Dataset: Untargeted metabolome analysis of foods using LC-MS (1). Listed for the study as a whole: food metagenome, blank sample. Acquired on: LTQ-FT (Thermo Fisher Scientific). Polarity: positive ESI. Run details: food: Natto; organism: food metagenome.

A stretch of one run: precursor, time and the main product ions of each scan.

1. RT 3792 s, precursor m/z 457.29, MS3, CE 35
s, 30-100%:
260.931 351.719 381.459 421.395 439.430
m, 5-30%:
173.052 293.582 299.034 339.466 361.601 399.511 403.536 411.380
w, 0-5%:
357.277

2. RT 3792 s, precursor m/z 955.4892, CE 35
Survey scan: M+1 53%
s, 30-100%:
310.910 471.338 611.382 772.798 809.390
m, 5-30%:
453.250 477.474 491.017 525.396 628.968 654.402 794.853 795.867 824.888 837.546 919.853 938.106 942.790

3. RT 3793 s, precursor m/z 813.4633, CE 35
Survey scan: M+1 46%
s, 30-100%:
439.293 457.252 615.295
m, 5-30%:
421.416 579.373 597.252 616.406 633.281
w, 0-5%:
245.205 263.014 271.275 277.065 283.338 350.953 353.242 365.251 381.291 403.361 409.190 437.334 440.323 458.278 561.584 598.309 632.616 651.243

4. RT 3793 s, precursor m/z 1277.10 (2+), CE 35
s, 30-100%:
1965.496 1978.903 1984.459 1993.581
m, 5-30%:
1825.973 1860.264 1861.879 1877.843 1952.537 1956.503 1962.967 1964.611 1967.542 1969.078 1970.196 1971.712 1981.331 1982.832 1985.741 1987.685 1990.623 1997.324
w, 0-5%:
1697.046 1882.314 1900.734 1911.110 1915.728 1938.710 1953.204 1959.309 1960.579 1966.846 1994.460 1996.231 1998.859 1999.806

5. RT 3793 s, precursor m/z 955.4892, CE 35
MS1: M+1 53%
s, 30-100%:
423.471 435.507 454.209 581.375 612.410 617.296 623.297 737.204 765.351 810.266 818.320 825.775 868.510
m, 5-30%:
517.067 549.727 568.088 629.138 660.528 790.957 824.554 839.520

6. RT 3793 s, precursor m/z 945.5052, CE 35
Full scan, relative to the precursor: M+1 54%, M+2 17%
s, 30-100%:
439.455 457.301 597.253 615.308
m, 5-30%:
381.363 421.375 423.351 551.726 571.232 579.492 589.229 699.680 726.495 729.364 747.498 764.634 779.699 814.470 871.652 887.470 927.532
w, 0-5%:
350.284 470.702 487.761 499.726 535.207 535.860 544.289 588.155 601.895 628.123 633.426 700.699 741.389 785.731 905.791

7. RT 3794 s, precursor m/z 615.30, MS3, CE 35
s, 30-100%:
439.303 579.401 597.430
m, 5-30%:
237.221 313.042 347.201 368.952 419.151 421.531

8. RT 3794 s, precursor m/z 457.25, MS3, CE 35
s, 30-100%:
421.302 439.474
m, 5-30%:
136.169 206.937 262.872 289.243 303.489 311.341 315.517 317.465 345.186 373.252 381.410 391.246 411.313 427.396 438.802
w, 0-5%:
145.165 149.034 157.986 161.202 178.838 189.293 217.098 219.085 227.241 231.362 249.186 257.250 264.904 345.789 371.532 409.469

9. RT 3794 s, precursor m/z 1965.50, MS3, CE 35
s, 30-100%:
1882.076 1934.566
m, 5-30%:
1810.760 1832.333 1858.187 1861.040 1872.161 1875.687 1892.822 1894.363 1904.961 1906.230 1920.704 1931.567 1932.303 1936.107 1939.555 1940.461 1944.048 1944.989 1945.662 1946.444 1948.299 1951.149 1953.638 1954.336 1959.545 1960.243
w, 0-5%:
1833.821 1867.770 1874.926 1901.136 1902.163 1903.515 1907.482 1937.337

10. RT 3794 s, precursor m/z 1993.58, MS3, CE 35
s, 30-100%:
1925.191 1974.464 1986.184
m, 5-30%:
1902.504 1912.318 1938.964 1940.367 1954.947 1961.488 1972.776 1975.803 1976.733 1979.637 1983.254 1987.454 1990.634
w, 0-5%:
1716.902 1806.698 1808.741 1819.756 1844.844 1848.370 1885.943 1889.021 1897.238 1909.626 1917.832 1923.143 1929.121 1930.322 1931.674 1943.591 1947.128 1958.434 1962.171 1980.573

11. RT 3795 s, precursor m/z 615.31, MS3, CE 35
s, 30-100%:
199.184 278.243 290.996 351.273 579.571 597.566
m, 5-30%:
155.252 293.424 357.091 399.560 403.013 421.520

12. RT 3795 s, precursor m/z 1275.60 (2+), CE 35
s, 30-100%:
1847.484 1951.985 1966.418 1967.635 1971.445 1974.790 1982.266 1983.717 1989.214 1992.133 1998.329 1999.139
m, 5-30%:
1769.552 1782.329 1823.570 1854.870 1889.149 1890.001 1890.872 1900.604 1912.221 1915.755 1920.506 1934.367 1942.391 1946.957 1952.808 1956.611 1962.513 1963.134 1968.839 1970.123 1985.032 1993.541 1997.235
w, 0-5%:
1832.076

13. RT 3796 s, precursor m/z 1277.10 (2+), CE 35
s, 30-100%:
1843.173 1886.475 1888.899 1924.014 1961.275 1969.984 1995.306 1999.127
m, 5-30%:
1796.702 1801.226 1867.285 1876.586 1887.751 1898.207 1914.341 1920.014 1921.077 1921.703 1943.936 1946.559 1950.358 1952.108 1957.813 1959.931 1968.510 1972.857 1977.501 1980.892 1983.468 1986.235 1987.403 1989.022 1997.391
w, 0-5%:
1885.512 1934.290 1991.513

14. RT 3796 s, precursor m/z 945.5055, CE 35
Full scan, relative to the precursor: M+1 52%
s, 30-100%:
421.331 439.382 457.442 579.478 597.290 615.306 700.514 813.452 926.606
m, 5-30%:
269.272 342.149 405.460 423.402 483.552 487.443 571.158 592.258 602.337 628.405 643.700 655.197 657.241 662.319 666.566 668.040 670.939 681.580 742.267 764.930 781.273 814.394 850.750 873.534 909.380 927.568 935.381

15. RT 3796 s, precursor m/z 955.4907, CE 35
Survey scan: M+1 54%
s, 30-100%:
899.599 907.317
m, 5-30%:
416.266 430.399 531.143 552.446 617.044 629.481 642.872 671.533 710.809 712.344 772.261 774.417 775.481 794.190 801.486 809.928 813.724 825.300 843.627 875.473 891.329 892.683 912.024 937.761 938.483
w, 0-5%:
351.952 413.426 726.034 763.840 826.216 857.560 928.340

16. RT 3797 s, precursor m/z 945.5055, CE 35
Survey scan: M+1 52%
s, 30-100%:
421.216 422.431 439.073 440.115 457.193 590.207 598.398 615.186 616.438 738.749 862.729 890.456
m, 5-30%:
398.132 404.361 423.419 440.959 537.093 545.148 575.677 580.477 586.684 589.241 597.489 621.520 659.999 701.579 712.652 730.776 748.751 765.965 811.917 814.616 864.986 910.564 913.265 928.118

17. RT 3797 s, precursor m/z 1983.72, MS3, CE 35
s, 30-100%:
1792.327 1882.016 1904.535 1910.032 1949.138 1963.570 1964.635 1968.769 1973.386 1976.978
m, 5-30%:
1794.988 1852.802 1854.176 1859.240 1862.073 1890.831 1900.534 1912.826 1921.192 1930.995 1941.059 1943.206 1951.805 1953.129 1966.072 1971.801 1975.007 1975.787 1977.844 1979.245 1980.969
w, 0-5%:
1840.803 1875.691 1884.324 1932.269 1947.376

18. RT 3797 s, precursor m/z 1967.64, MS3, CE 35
s, 30-100%:
1835.992 1920.016 1936.729 1962.074 1965.913
m, 5-30%:
1784.928 1812.346 1813.518 1818.980 1823.149 1843.939 1870.282 1870.895 1890.564 1904.548 1921.052 1925.582 1929.425 1930.042 1937.415 1943.677 1949.366 1950.643 1952.723 1953.732 1954.531 1957.066 1958.694 1964.439
w, 0-5%:
1795.802 1855.298 1882.633 1892.093 1905.216 1913.138 1947.269

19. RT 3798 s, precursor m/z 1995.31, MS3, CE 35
s, 30-100%:
1959.145 1976.058
m, 5-30%:
1854.884 1856.119 1857.690 1873.382 1886.306 1891.387 1906.026 1916.432 1944.749 1948.495 1958.259 1960.651 1965.441 1967.110 1968.251 1969.707 1972.199 1973.671 1974.420 1977.615 1983.035 1985.724 1987.744 1990.325 1992.422
w, 0-5%:
1676.018 1875.396 1887.026 1904.881 1914.755 1952.509 1956.996 1984.774 1993.616

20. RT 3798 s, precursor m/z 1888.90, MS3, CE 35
s, 30-100%:
1847.374 1860.268
m, 5-30%:
1808.196 1808.991 1831.024 1853.641 1856.055 1858.270 1871.328
w, 0-5%:
634.660 1596.770 1740.052 1751.516 1768.748 1770.139 1782.726 1796.463 1802.436 1805.356 1811.156 1834.949 1840.087 1843.483 1849.827 1861.168 1863.074 1870.561 1878.275 1881.824 1884.441 1886.169

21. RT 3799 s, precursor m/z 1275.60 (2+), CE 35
s, 30-100%:
1965.351 1993.963
m, 5-30%:
1787.924 1901.402 1908.513 1921.977 1926.858 1932.701 1956.228 1964.648 1969.416 1970.806 1980.336 1987.584 1989.512 1995.115 1996.495 1998.118 1999.108
w, 0-5%:
1825.938 1852.679 1858.026 1883.363 1897.819 1902.252 1923.663 1927.909 1936.182 1938.283 1939.688 1942.965 1950.914 1957.310 1962.148 1972.648 1986.716

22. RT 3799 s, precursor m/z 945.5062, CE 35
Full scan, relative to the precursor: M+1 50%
s, 30-100%:
421.343 439.306 457.363 458.165 572.324 597.141 598.273 615.400 616.249 634.139 715.690 787.672 814.433 826.721 916.348 928.403
m, 5-30%:
258.034 411.169 422.204 554.305 601.099 629.229 660.346 700.536 701.316 702.548 720.083 747.104 748.670 796.742 798.685 831.500 841.756 859.352 899.543 931.926

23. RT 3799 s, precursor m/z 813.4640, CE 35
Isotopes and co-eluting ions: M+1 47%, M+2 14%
s, 30-100%:
439.385 440.418 457.337 458.508 459.358 615.316 616.421 617.494
m, 5-30%:
261.161 271.979 383.006 400.420 421.377 422.332 423.456 428.459 441.380 467.085 472.168 488.478 577.150 598.574 599.319 619.397 634.154 635.135 684.943 696.246 699.370 714.055 754.256 761.329 771.611 784.858 797.360 800.740

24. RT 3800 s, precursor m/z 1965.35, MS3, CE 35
s, 30-100%:
1676.378 1888.103 1913.746 1917.054 1919.779 1934.193 1935.452 1941.897 1944.367 1947.299 1950.391
m, 5-30%:
1098.187 1763.405 1764.130 1777.577 1791.428 1814.373 1826.206 1835.597 1842.087 1851.380 1852.152 1856.107 1863.261 1864.401 1876.398 1923.799 1936.468 1949.568 1951.374 1953.535 1954.473 1955.849 1960.299 1961.633 1963.042

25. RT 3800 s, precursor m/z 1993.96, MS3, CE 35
s, 30-100%:
1931.404 1933.588 1962.793 1969.900 1985.074
m, 5-30%:
1844.730 1861.891 1862.732 1879.777 1882.636 1892.373 1894.510 1913.013 1922.126 1923.880 1940.148 1943.309 1956.499 1958.479 1960.045 1973.110 1975.408 1982.317 1983.323 1986.374 1989.532 1990.592
w, 0-5%:
1674.845 1866.136 1909.489 1949.087 1950.302 1972.026 1973.839 1978.521 1979.152

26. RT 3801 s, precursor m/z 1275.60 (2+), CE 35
s, 30-100%:
1917.171 1940.919 1946.225 1958.594 1959.219 1971.642 1977.776 1982.988 1990.947
m, 5-30%:
1798.128 1817.670 1831.336 1852.574 1884.754 1895.531 1905.721 1906.833 1908.539 1914.172 1921.294 1928.650 1942.455 1954.079 1956.050 1961.767 1963.391 1965.666 1970.681 1975.009 1979.654 1981.427 1982.218 1988.889 1994.007
w, 0-5%:
1873.164 1998.632

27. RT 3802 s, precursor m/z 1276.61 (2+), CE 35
s, 30-100%:
1860.749 1939.856 1992.715
m, 5-30%:
1754.490 1915.962 1928.681 1932.783 1934.207 1939.022 1944.292 1949.553 1953.609 1955.937 1958.384 1967.148 1969.800 1976.572 1977.704 1979.781 1982.430 1984.575 1986.795 1989.627 1991.749
w, 0-5%:
1857.191 1858.283 1930.119 1930.969 1937.390 1947.523 1952.922 1959.515 1972.231 1983.811 1993.899 1995.451

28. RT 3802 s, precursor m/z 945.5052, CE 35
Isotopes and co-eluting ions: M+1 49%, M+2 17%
s, 30-100%:
372.313 382.349 424.146 439.037 440.372 458.077 473.570 580.486 598.535 616.745 701.650 742.044 786.642 812.674 815.334 835.022 856.466 894.668 901.330 910.457
m, 5-30%:
313.214 422.481 428.175 605.293 615.503 629.035 632.071 637.290 640.429 684.614 732.668 747.147 766.159 814.261 831.088 836.805

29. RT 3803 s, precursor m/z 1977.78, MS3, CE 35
s, 30-100%:
1910.624 1926.985 1939.243 1945.525 1955.645 1963.258 1975.073
m, 5-30%:
1692.885 1754.497 1782.058 1796.719 1830.462 1860.259 1864.169 1866.883 1881.098 1885.133 1903.312 1907.169 1926.006 1947.403 1949.477 1954.588 1958.942 1961.282 1961.926 1964.464 1969.781 1973.111
w, 0-5%:
1798.712 1803.397 1828.682 1853.870 1915.357 1918.458 1966.093

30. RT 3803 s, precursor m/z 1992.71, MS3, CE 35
s, 30-100%:
1952.989 1971.942 1979.358
m, 5-30%:
1778.189 1875.748 1897.083 1913.035 1935.870 1937.765 1944.035 1945.063 1953.980 1964.480 1974.472 1975.114 1984.660 1985.512 1988.092 1990.358
w, 0-5%:
1764.245 1793.938 1811.529 1858.724 1859.431 1862.014 1873.166 1877.400 1895.359 1905.479 1909.997 1923.407 1925.580 1950.403 1957.532 1965.560 1970.319

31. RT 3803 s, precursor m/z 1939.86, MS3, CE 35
s, 30-100%:
1935.521
m, 5-30%:
1787.983 1871.377 1899.748 1909.521 1911.542 1925.208
w, 0-5%:
1700.662 1862.742 1865.209 1878.286 1883.042 1897.394 1905.020 1906.378 1908.443 1918.561 1920.282 1931.515 1936.242 1937.125

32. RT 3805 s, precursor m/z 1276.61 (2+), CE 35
s, 30-100%:
1910.854 1948.917 1950.503 1955.847 1968.286 1975.975 1978.898 1988.746 1991.850 1999.276
m, 5-30%:
1241.909 1825.971 1847.650 1886.711 1899.457 1900.893 1923.927 1930.621 1932.306 1942.478 1943.683 1954.904 1958.353 1973.890 1979.923 1984.890 1993.497 1995.504 1997.043 1998.215
w, 0-5%:
1784.360 1857.348 1931.367 1936.271 1965.391 1969.940

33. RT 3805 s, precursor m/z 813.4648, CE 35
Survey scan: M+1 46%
s, 30-100%:
440.462 457.332 598.337 616.248 617.337
m, 5-30%:
365.424 391.103 406.221 421.661 422.671 423.335 439.500 441.469 459.300 487.450 535.463 569.380 575.529 577.106 579.478 580.710 581.524 597.029 599.347 615.267 631.938 633.452 634.127 635.121 658.896 685.112 700.293 749.590 781.487 795.386 797.155

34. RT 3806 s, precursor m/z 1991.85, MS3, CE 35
s, 30-100%:
1895.794 1915.337 1922.903 1941.517 1944.405 1951.069 1954.436 1962.224 1965.763 1985.925
m, 5-30%:
605.430 1800.781 1807.092 1838.757 1850.840 1878.470 1880.713 1884.059 1892.787 1927.757 1935.687 1938.410 1940.269 1948.531 1953.166 1963.129 1969.521 1973.359 1977.010 1981.249 1987.681
w, 0-5%:
1683.629 1810.057 1822.956 1881.803 1931.164

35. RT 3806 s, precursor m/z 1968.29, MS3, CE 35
s, 30-100%:
1874.290 1904.655 1906.210 1919.871 1945.743
m, 5-30%:
1713.463 1755.614 1819.563 1821.480 1828.702 1831.829 1864.211 1867.729 1888.267 1889.164 1891.574 1910.387 1915.982 1922.808 1934.890 1937.135 1943.838 1948.391 1949.039 1957.615 1959.369
w, 0-5%:
1451.480 1827.498 1844.231 1856.865 1881.501 1930.378 1947.408 1949.884 1962.679 1966.303

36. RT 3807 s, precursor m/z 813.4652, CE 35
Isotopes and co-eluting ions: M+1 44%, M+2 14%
s, 30-100%:
439.390 457.237 597.183 615.360
m, 5-30%:
381.097 421.503 482.800 579.234 595.599 631.569 632.796 633.438 651.575 682.425 683.689 737.660 747.363 754.765 768.039 795.332
w, 0-5%:
313.667 321.120 441.425 462.252 468.216 478.669 514.570 518.091 564.501 571.516 612.501 696.523 733.281 766.162 801.466 804.247

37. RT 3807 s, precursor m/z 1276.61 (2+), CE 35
s, 30-100%:
1961.199 1987.795
m, 5-30%:
1817.958 1860.838 1891.585 1909.954 1920.660 1925.214 1956.812 1958.751 1964.152 1973.927 1981.219 1986.012 1991.255 1995.943
w, 0-5%:
600.652 791.660 1177.854 1232.480 1416.339 1495.007 1826.640 1848.198 1850.009 1902.221 1922.566 1933.990 1935.355 1943.335 1948.105 1957.414 1970.664 1971.416 1972.137 1972.958

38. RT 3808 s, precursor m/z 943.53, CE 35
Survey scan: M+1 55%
s, 30-100%:
699.189 730.053 812.188 819.115 925.523
m, 5-30%:
430.209 500.719 538.547 541.944 548.969 555.208 561.391 616.524 717.331 776.547 798.337 799.076 810.512 811.550 812.820 826.565 828.706 830.495 835.675 839.171 843.692 861.680 867.608 890.362 900.699 908.369 911.982 915.753 919.463 921.113 926.748

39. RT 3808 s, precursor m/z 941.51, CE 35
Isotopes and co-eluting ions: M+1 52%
s, 30-100%:
648.558 765.157 778.214 805.674 808.349 810.764 822.822 828.456 834.165 859.247 888.887 923.447 930.241
m, 5-30%:
372.011 501.232 586.455 606.193 645.373 652.090 729.321 732.892 735.452 738.486 752.475 760.310 767.674 770.388 820.893 866.703 891.165 896.476 903.403 910.841 913.485 920.389 929.410

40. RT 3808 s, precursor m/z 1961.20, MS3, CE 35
s, 30-100%:
1877.124 1904.423 1941.763 1957.155
m, 5-30%:
1874.459 1916.600 1927.267 1948.757 1949.588 1954.209
w, 0-5%:
1741.496 1807.004 1810.875 1846.308 1869.524 1885.577 1890.903 1894.554 1896.690 1902.007 1905.132 1907.263 1908.905 1919.490 1924.252 1931.210 1934.052 1935.209 1937.992 1943.906 1958.469
